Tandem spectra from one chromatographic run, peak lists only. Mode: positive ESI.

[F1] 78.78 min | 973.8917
strong (>30%): 80.9485 90.9771 158.9641 216.9232 226.9513 630.7789
medium (5-30%): 218.9200 544.7697 545.2717 545.7700 630.2799 631.2801 631.7802 687.4761

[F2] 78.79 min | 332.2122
strong (>30%): 270.2700 332.2125
medium (5-30%): 269.2671
weak (<5%): 98.9846 268.2634 271.2730 322.9023

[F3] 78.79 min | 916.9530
strong (>30%): 90.9772 158.9647 226.9520 381.8698 395.8867 409.9017
medium (5-30%): 80.9484 216.9228 319.8335 337.8445 351.8607 456.7885 470.8025 512.8511

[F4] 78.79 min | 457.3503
strong (>30%): 457.3500
medium (5-30%): 90.9772 129.0524
weak (<5%): 59.0499 80.9486 164.9203 220.8848 250.8942 264.9114 268.9033 275.9394 294.9572 308.9722 322.9519

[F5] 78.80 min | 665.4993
strong (>30%): 148.0134 540.4756 558.4856
medium (5-30%): 66.9450 90.9771 130.0029 158.9642 198.9569 216.9228 226.9517 541.4796 548.6762 559.4899
weak (<5%): 80.9483

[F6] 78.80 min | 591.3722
strong (>30%): 591.3710
medium (5-30%): 90.9772
weak (<5%): 62.9687 80.9482 82.9452 146.8311 158.9637 216.9223 226.9515 250.8893 387.0127 387.7830 455.2399 545.3636

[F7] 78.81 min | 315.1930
strong (>30%): 254.2120 254.2483 269.2667
medium (5-30%): 66.8904 102.9488 116.9641 144.9952 163.0059 240.2327 255.2139 270.2432 270.2703
weak (<5%): 62.9825 255.1571

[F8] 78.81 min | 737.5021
strong (>30%): 737.5030
medium (5-30%): 90.9771 158.9641 216.9224 226.9513
weak (<5%): 62.9824 80.9485 82.9454 120.9666 164.0088 198.9586 198.9755 339.1582 574.7114

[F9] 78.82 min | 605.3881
strong (>30%): 605.3878
medium (5-30%): 80.9484 90.9772 216.9228
weak (<5%): 128.9538 158.9640 206.8940 218.9207 226.9522 264.8513 405.8721 410.3924 534.6600 560.8421

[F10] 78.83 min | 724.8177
strong (>30%): 90.9772 158.9645 226.9522 454.7223 468.7393 482.7544 504.7795 562.6915 576.7098
medium (5-30%): 216.9231 440.7070 484.7319 549.8100 590.7288

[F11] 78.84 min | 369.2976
strong (>30%): 369.2983
medium (5-30%): 90.9772 164.9206 232.9079 285.8162
weak (<5%): 80.9484 82.9455 183.0627 203.8810 287.8318 301.1419 308.8428 326.8502 344.8637

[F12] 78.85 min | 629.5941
strong (>30%): 90.9772 158.9641 226.9521 240.2322 268.2637
medium (5-30%): 80.9484 82.9454 216.9232 218.9211 301.1404 301.2854 329.3159
weak (<5%): 62.9826 269.2662

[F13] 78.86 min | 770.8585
strong (>30%): 226.9517 468.7386 482.7542 496.7696
medium (5-30%): 90.9771 158.9642 216.9232 454.7253 483.7549 495.7736 498.7501 516.7609 558.8061 572.8226

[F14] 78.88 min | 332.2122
strong (>30%): 270.2700 332.2124
medium (5-30%): 269.2669
weak (<5%): 98.9847 268.2633 271.2726 322.9023

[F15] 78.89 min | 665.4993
strong (>30%): 148.0135 540.4756 558.4858
medium (5-30%): 80.9485 90.9771 130.0031 158.9644 198.9568 216.9224 226.9514 541.4789 548.6744 559.4875
weak (<5%): 562.6924

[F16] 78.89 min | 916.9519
strong (>30%): 90.9772 158.9643 226.9515 381.8706 395.8864 409.9028
medium (5-30%): 80.9484 216.9231 337.8448 351.8604 454.8098 456.7898 470.8054 498.8340

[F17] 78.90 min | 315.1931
strong (>30%): 254.2120 254.2481 269.2671
medium (5-30%): 62.9825 84.0814 102.9485 144.9949 163.0057 255.2146 268.2619 270.2429
weak (<5%): 197.9202 255.1569 270.2702

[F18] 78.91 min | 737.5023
strong (>30%): 737.5030
medium (5-30%): 66.9456 80.9484 90.9771 158.9643 216.9222 226.9513
weak (<5%): 62.9824 82.9454 198.9746 218.9204 494.7377 575.7223 650.4343

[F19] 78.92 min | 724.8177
strong (>30%): 90.9771 454.7221 468.7389 482.7538 504.7787 562.6924 576.7079
medium (5-30%): 158.9644 226.9510 484.7345 519.7646 544.7910 548.6782 590.7255

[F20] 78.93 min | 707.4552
strong (>30%): 90.9771 158.9642 226.9520 707.4604
medium (5-30%): 80.9484 216.9221 240.9671
weak (<5%): 62.9825 82.9454 218.9203 273.1608 434.8044 545.4565 595.2455

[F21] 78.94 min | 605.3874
strong (>30%): 605.3877
medium (5-30%): 80.9484 90.9772 158.9644 216.9227
weak (<5%): 62.9827 82.9455 128.9540 206.8940 226.9515 355.8256

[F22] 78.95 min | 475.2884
strong (>30%): 475.2828
medium (5-30%): 429.2831
weak (<5%): 62.9825 67.0876 67.0915 77.9695 80.9485 82.9456 90.9772 107.0498 142.9390 294.9942 322.9541 339.1576

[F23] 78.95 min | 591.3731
strong (>30%): 591.3718
medium (5-30%): 80.9485 90.9771 158.9640 226.9513
weak (<5%): 62.9824 82.9452 164.9200 216.9223 218.9209 345.7636 387.0109 458.3323 545.3618

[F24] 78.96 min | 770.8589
strong (>30%): 226.9517 468.7386 482.7542 496.7706
medium (5-30%): 80.9485 90.9771 158.9644 216.9231 454.7239 483.7540 498.7498 516.7596 558.8028 572.8210

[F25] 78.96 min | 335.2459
strong (>30%): 238.2167 274.1933 303.1413
medium (5-30%): 62.9826 80.9485 90.9773 102.9487 201.8642 219.8759 250.8941 253.8819 254.8885 308.8069 324.9005

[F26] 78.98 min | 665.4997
strong (>30%): 148.0134 540.4755 558.4856
medium (5-30%): 80.9485 90.9771 130.0030 158.9642 198.9568 216.9224 226.9517 541.4791 548.6757 559.4891
weak (<5%): 562.6920

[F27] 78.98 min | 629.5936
strong (>30%): 90.9772 240.2325 268.2636
medium (5-30%): 62.9823 80.9484 82.9456 158.9643 216.9234 218.9206 226.9516 301.1406 301.2846 329.3174
weak (<5%): 269.2680

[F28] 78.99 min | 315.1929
strong (>30%): 254.2121 254.2484 269.2668
medium (5-30%): 62.9825 66.9882 84.0812 102.9485 116.9643 144.9952 163.0057 255.1566 255.2147 270.2431
weak (<5%): 270.2708

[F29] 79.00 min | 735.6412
strong (>30%): 80.9483 90.9771 158.9644 216.9220 226.9518
medium (5-30%): 82.9453 198.9562 198.9736 218.9197 309.8561 390.1332 573.8011 635.3883 735.6508

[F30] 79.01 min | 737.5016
strong (>30%): 737.5027
medium (5-30%): 80.9484 90.9771 158.9645 216.9228 226.9514
weak (<5%): 62.9823 129.9721 198.9571 198.9752 339.1592 420.1176 496.7297 506.2926

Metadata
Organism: Vulcanidas insolatus
MS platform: Q Exactive
Preparation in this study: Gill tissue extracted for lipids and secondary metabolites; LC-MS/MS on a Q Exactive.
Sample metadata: material: gill tissue
Data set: Bathymodiolus comp
Tags: metabolomics
MassIVE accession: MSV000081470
